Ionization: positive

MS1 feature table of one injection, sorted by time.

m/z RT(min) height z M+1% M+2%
127.969 6.82 5.1e0 - - -
184.992 6.83 1.4e1 - - -
112.513 6.83 5.0e0 - - -
159.972 6.84 1.5e1 - - -
169.981 6.85 2.0e1 - - -
182.982 6.87 1.5e1 - - -
165.987 6.87 7.1e0 - - -
111.985 6.87 2.7e1 - - -
145.935 6.87 1.7e1 - - -
111.519 6.87 1.6e1 - - -
171.155 6.88 4.1e0 - - -
111.981 6.89 2.0e1 - - -
241.884 6.89 1.5e1 - - -
117.942 6.91 1.7e1 - - -
114.970 6.91 1.7e1 - - -
112.518 6.91 6.5e0 - - -
169.978 6.92 1.9e1 - - -
139.992 6.92 1.3e1 - - -
415.159 6.92 9.1e0 - - -
149.957 6.93 9.1e0 - - -
125.964 6.93 3.0e0 - - -
159.967 6.94 1.8e1 - - -
130.007 6.94 1.5e1 - - -
112.019 6.95 3.3e1 - - -
100.510 6.95 1.9e1 - - -
140.995 6.96 1.2e1 - - -
101.512 6.98 3.0e0 - - -
113.012 6.98 7.1e0 - - -
153.011 6.98 5.1e0 - - -
101.072 6.99 4.1e0 - - -
112.016 7.01 3.8e1 - - -
497.143 7.01 2.7e1 - - -
171.996 7.01 2.0e1 - - -
143.958 7.01 1.3e1 - - -
117.935 7.01 9.0e0 - - -
704.424 7.01 3.0e0 - - -
110.017 7.02 2.4e1 - - -
102.512 7.02 5.1e0 - - -
124.961 7.03 5.1e0 - - -
172.991 7.03 2.0e0 - - -
557.154 7.04 7.1e0 - - -
182.979 7.05 1.5e1 - - -
125.987 7.05 6.1e0 - - -
256.881 7.06 3.0e0 - - -
144.983 7.07 6.1e0 - - -
100.011 7.09 8.1e0 - - -
143.960 7.09 1.9e1 - - -
201.007 7.09 5.1e0 - - -
528.153 7.10 3.0e1 1 41 -
171.996 7.11 2.1e1 - - -
114.969 7.12 8.1e0 - - -
301.075 7.13 3.0e1 - - -
235.165 7.14 3.4e1 - - -
159.121 7.14 2.8e1 - - -
681.423 7.14 2.7e1 - - -
125.098 7.14 8.1e0 - - -
257.190 7.15 3.3e1 - - -
177.124 7.15 3.2e1 - - -
267.065 7.15 2.2e1 - - -
603.424 7.15 1.3e1 - - -
102.020 7.15 6.1e0 - - -
665.215 7.15 8.1e0 - - -
160.120 7.15 7.1e0 - - -
111.979 7.16 1.8e1 - - -
133.100 7.16 1.3e1 - - -
117.958 7.16 9.1e0 - - -
140.995 7.16 6.8e0 - - -
115.966 7.17 1.4e1 - - -
111.523 7.18 1.1e1 - - -
141.958 7.19 3.5e1 - - -
497.144 7.19 2.3e1 - - -
115.969 7.20 1.6e1 - - -
154.989 7.20 1.5e1 - - -
117.933 7.20 7.1e0 - - -
113.015 7.20 9.1e0 - - -
131.966 7.24 7.1e0 - - -
100.008 7.24 7.1e0 - - -
140.950 7.25 4.1e0 - - -
144.985 7.25 4.1e0 - - -
169.976 7.26 2.3e1 - - -
112.964 7.26 1.6e1 - - -
147.969 7.26 6.1e0 - - -
145.933 7.26 1.2e1 - - -
159.965 7.27 1.8e1 - - -
139.982 7.27 1.2e1 - - -
110.526 7.27 5.1e0 - - -
154.994 7.28 2.3e1 - - -
100.508 7.28 1.6e1 - - -
140.960 7.28 3.0e0 - - -
101.054 7.29 2.0e0 - - -
111.518 7.31 1.4e1 - - -
100.510 7.31 2.2e1 - - -
112.516 7.31 8.1e0 - - -
114.078 7.32 4.1e0 - - -
125.985 7.33 4.1e0 - - -
111.983 7.36 2.6e1 - - -
226.184 7.36 2.2e1 - - -
169.980 7.36 1.7e1 - - -
109.029 7.37 4.7e0 - - -
204.964 7.37 4.1e0 - - -
